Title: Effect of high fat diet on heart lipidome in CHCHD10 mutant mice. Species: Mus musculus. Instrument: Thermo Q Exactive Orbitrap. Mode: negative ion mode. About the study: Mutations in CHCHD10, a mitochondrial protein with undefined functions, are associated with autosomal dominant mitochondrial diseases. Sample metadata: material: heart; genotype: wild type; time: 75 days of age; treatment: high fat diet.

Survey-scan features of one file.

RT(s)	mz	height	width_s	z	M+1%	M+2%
1170	865.5796	1.2e5	10	-	-	-
1170	1495.0922	1.1e5	5	-	-	-
1170	1223.6911	8.6e4	9	-	-	-
1170	632.8859	5.8e4	10	-	-	-
1170	828.5742	5.5e4	9	-	-	-
1172	886.5196	2.1e5	8	1	54	-
1172	1518.0917	2.1e5	7	1	93	100
1172	768.5183	1.5e5	6	-	-	-
1172	746.5480	1.4e5	9	-	-	-
1172	848.5178	1.4e5	5	-	-	-
1172	265.1477	9.7e4	12	-	-	-
1172	1275.7034	9.5e4	7	1	72	-
1172	808.5035	9.2e4	7	-	-	-
1172	916.6736	9.0e4	8	-	-	-
1172	1537.1393	8.1e4	6	-	-	-
1172	890.5924	7.7e4	7	-	-	-
1173	1526.0927	3.1e5	8	1	65	-
1173	1524.0760	2.4e5	6	1	74	-
1173	736.5708	1.8e5	9	1	71	-
1173	937.4807	1.6e5	10	-	-	-
1173	895.6270	1.0e5	6	-	-	-
1173	296.4372	7.8e4	7	-	-	-
1173	633.8857	7.7e4	7	-	-	-
1173	765.5634	7.5e4	9	-	-	-
1174	1581.1636	1.3e5	10	-	-	-
1174	894.6237	1.1e5	12	-	-	-
1174	1478.0955	1.0e5	6	-	-	-
1174	635.8820	9.8e4	7	-	-	-
1174	764.5248	9.0e4	21	-	-	-
1174	850.4683	6.9e4	8	-	-	-
1175	1452.0792	2.2e5	8	1	83	58
1175	798.5606	2.0e5	5	-	-	-
1175	937.6300	1.4e5	9	-	-	-
1175	750.0143	1.1e5	10	-	-	-
1175	870.6212	1.1e5	12	-	-	-
1176	845.5506	3.4e5	21	-	-	-
1176	1554.1392	2.8e5	12	1	87	78
1176	1381.8576	2.5e5	10	1	97	57
1176	1366.9787	2.0e5	14	1	24	-
1176	880.5028	1.9e5	10	-	-	-
